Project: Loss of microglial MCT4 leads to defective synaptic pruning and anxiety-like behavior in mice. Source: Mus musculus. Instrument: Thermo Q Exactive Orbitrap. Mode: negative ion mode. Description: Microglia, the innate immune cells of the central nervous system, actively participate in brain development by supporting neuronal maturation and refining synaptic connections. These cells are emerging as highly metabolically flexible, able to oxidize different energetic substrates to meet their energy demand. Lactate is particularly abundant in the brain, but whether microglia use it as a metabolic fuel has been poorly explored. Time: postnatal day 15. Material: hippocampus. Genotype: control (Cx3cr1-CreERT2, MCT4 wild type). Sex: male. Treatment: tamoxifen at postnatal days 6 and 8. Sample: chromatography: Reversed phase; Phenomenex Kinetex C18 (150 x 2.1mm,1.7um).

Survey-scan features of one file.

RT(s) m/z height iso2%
33 300.048 1.6e5 -
33 420.021 1.5e5 -
33 401.060 1.5e5 -
33 522.087 1.5e5 -
33 305.570 1.1e5 -
33 454.976 1.0e5 -
33 347.039 1.1e7 2
33 78.957 6.1e6 -
33 194.945 6.0e6 -
33 445.016 3.3e6 3
33 176.935 3.1e6 -
33 191.019 3.1e6 2
33 362.050 2.3e6 2
33 173.015 1.4e6 -
33 292.923 1.3e6 -
33 421.005 6.4e5 -
33 542.993 5.3e5 -
33 695.086 3.2e5 -
33 460.027 3.0e5 -
33 390.900 2.4e5 -
33 216.928 2.3e5 -
33 180.520 2.2e5 -
33 158.924 2.0e5 -
33 314.905 1.8e5 -
33 640.970 1.6e5 -
33 793.062 1.2e5 -
33 207.014 1.1e5 -
33 208.961 1.1e5 -
33 412.882 1.0e5 -
33 710.097 1.0e5 -
34 96.968 3.0e7 1
34 89.023 1.6e7 -
34 244.022 2.5e6 2
34 267.073 2.7e5 -
34 494.092 2.6e5 -
34 266.004 1.6e5 -
34 480.076 1.1e5 -
34 241.011 1.1e5 -
34 146.044 7.1e7 1
34 132.029 2.2e7 1
